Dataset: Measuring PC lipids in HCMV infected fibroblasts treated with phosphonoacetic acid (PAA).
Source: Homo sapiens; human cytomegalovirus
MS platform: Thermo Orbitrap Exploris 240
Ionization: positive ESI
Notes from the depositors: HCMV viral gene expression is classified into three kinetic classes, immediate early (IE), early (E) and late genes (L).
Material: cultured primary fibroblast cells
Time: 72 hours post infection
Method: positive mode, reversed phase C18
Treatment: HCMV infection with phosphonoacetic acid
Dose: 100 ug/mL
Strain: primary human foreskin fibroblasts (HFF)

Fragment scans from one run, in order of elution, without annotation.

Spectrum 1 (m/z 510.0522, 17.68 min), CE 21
    101.466 : 1.00
    136.512 : 0.94
    102.128 : 0.92
    347.620 : 0.78
    340.861 : 0.78
    70.016 : 0.78
    88.148 : 0.75
    113.729 : 0.75
    136.473 : 0.73
    109.459 : 0.67

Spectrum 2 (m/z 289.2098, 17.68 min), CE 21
    88.112 : 1.00
    279.410 : 0.11
    62.227 : 0.10
    227.489 : 0.10
    95.850 : 0.10
    118.518 : 0.10
    59.803 : 0.10
    203.418 : 0.09
    76.331 : 0.09
    54.520 : 0.09
    177.519 : 0.09

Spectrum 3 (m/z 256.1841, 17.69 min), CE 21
    256.184 : 1.00
    194.009 : 0.05
    125.107 : 0.01
    88.076 : 0.01

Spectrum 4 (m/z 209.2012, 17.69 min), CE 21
    209.201 : 1.00
    149.023 : 0.04
    167.034 : 0.01

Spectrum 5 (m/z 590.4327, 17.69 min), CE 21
    102.128 : 1.00
    590.428 : 0.27
    432.922 : 0.13
    240.860 : 0.13
    407.462 : 0.13
    519.995 : 0.13
    528.842 : 0.12
    436.361 : 0.12
    550.468 : 0.12

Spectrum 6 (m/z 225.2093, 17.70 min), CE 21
    100.112 : 1.00
    102.128 : 0.89
    88.112 : 0.24

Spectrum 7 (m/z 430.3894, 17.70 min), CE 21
    158.964 : 1.00
    60.081 : 0.19
    64.977 : 0.19
    98.013 : 0.07
    65.006 : 0.06

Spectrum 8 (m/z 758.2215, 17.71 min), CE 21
    758.222 : 1.00
    299.062 : 0.37
    355.068 : 0.19
    281.052 : 0.18
    359.029 : 0.17
    415.035 : 0.15
    503.108 : 0.14
    429.089 : 0.11
    341.018 : 0.10
    149.045 : 0.09
    221.085 : 0.06
    239.095 : 0.06
    344.977 : 0.05
    167.056 : 0.04

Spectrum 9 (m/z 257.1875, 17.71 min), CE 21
    257.188 : 1.00
    195.012 : 0.01
    196.005 : 0.01
    72.024 : 0.01
    86.019 : 0.01
    58.056 : 0.01
    171.804 : 0.01
    110.911 : 0.01
    146.917 : 0.01

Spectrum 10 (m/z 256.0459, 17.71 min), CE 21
    256.046 : 1.00
    194.009 : 0.66
    125.107 : 0.11
    88.076 : 0.07

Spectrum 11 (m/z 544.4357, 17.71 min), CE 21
    227.084 : 1.00
    411.750 : 0.64
    122.848 : 0.63
    88.112 : 0.62
    339.310 : 0.57
    89.107 : 0.54

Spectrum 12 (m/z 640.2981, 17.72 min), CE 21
    102.128 : 1.00
    306.082 : 0.16
    90.958 : 0.15
    517.215 : 0.14
    296.916 : 0.14
    75.081 : 0.13
    369.832 : 0.13
    494.176 : 0.13
    122.057 : 0.13
    367.965 : 0.13
    118.953 : 0.12
    120.016 : 0.11

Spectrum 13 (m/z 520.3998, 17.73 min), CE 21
    112.434 : 1.00
    218.345 : 0.97
    103.795 : 0.92
    102.128 : 0.90
    143.579 : 0.83
    67.262 : 0.80
    66.826 : 0.80
    432.923 : 0.78
    68.184 : 0.76
    219.494 : 0.74
    76.729 : 0.74
    73.293 : 0.73
    92.585 : 0.73
    88.124 : 0.72

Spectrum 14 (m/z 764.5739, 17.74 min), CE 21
    102.128 : 1.00
    764.574 : 0.37

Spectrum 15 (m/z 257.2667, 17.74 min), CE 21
    257.267 : 1.00
    195.013 : 0.02
    196.005 : 0.02
    194.009 : 0.01
    113.961 : 0.01

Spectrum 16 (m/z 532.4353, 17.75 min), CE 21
    142.123 : 1.00
    70.014 : 0.22
    119.926 : 0.21
    139.145 : 0.21
    397.194 : 0.19
    439.531 : 0.19
    84.874 : 0.18

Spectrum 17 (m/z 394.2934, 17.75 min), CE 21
    209.117 : 1.00
    150.026 : 0.64
    151.028 : 0.62
    319.355 : 0.57
    137.070 : 0.43
    133.897 : 0.42
    139.906 : 0.41
    325.114 : 0.39
    239.077 : 0.39
    135.081 : 0.38

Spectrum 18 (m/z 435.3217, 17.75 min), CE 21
    435.327 : 1.00
    324.674 : 0.29
    61.958 : 0.27
    52.972 : 0.24
    188.107 : 0.24

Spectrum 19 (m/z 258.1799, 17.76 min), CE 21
    258.179 : 1.00
    196.005 : 0.10
    63.073 : 0.04
    244.866 : 0.03
    195.888 : 0.03

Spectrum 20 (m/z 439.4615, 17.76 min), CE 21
    239.150 : 1.00
    150.184 : 0.99
    70.962 : 0.89
    195.030 : 0.86

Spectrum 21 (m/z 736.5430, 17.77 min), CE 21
    736.542 : 1.00
    663.453 : 0.13
    607.390 : 0.12
    551.328 : 0.08
    495.267 : 0.06
    172.168 : 0.03
    277.871 : 0.03
    176.816 : 0.03
    254.923 : 0.03
    127.954 : 0.02
    371.805 : 0.02

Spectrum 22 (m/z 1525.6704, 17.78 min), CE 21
    1155.740 : 1.00
    1508.453 : 0.96
    883.377 : 0.94
    1315.981 : 0.90
    190.549 : 0.88
    408.830 : 0.88
    1323.762 : 0.83

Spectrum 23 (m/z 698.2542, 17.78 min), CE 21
    698.254 : 1.00
    295.103 : 0.46
    102.128 : 0.44
    239.094 : 0.30
    299.062 : 0.30
    221.085 : 0.30
    369.121 : 0.29
    79.045 : 0.26
    496.820 : 0.25
    307.099 : 0.24
    118.982 : 0.23
    204.187 : 0.23

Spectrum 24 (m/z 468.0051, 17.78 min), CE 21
    408.788 : 1.00
    283.175 : 0.98
    94.867 : 0.48
    142.045 : 0.40
    156.979 : 0.37

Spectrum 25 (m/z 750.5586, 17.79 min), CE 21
    88.112 : 1.00
    750.558 : 0.60

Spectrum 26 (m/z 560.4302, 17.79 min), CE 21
    170.154 : 1.00
    205.756 : 0.62
    278.808 : 0.53
    122.955 : 0.51
    61.903 : 0.49

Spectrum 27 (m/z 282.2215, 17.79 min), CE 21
    282.222 : 1.00
    202.090 : 0.07
    202.065 : 0.06
    85.949 : 0.05
    160.918 : 0.04
    144.181 : 0.04
    181.181 : 0.04
    134.153 : 0.04

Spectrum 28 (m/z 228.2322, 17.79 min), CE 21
    228.232 : 1.00
    168.175 : 0.17
    61.892 : 0.03
    82.080 : 0.03
    181.789 : 0.02

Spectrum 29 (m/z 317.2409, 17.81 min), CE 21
    102.128 : 1.00
    119.014 : 0.11
    64.920 : 0.10
    57.928 : 0.10
    212.818 : 0.10
    129.075 : 0.09

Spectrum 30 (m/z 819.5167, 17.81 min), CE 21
    243.071 : 1.00
    156.174 : 0.88
    547.026 : 0.87
    124.058 : 0.81
    156.865 : 0.79
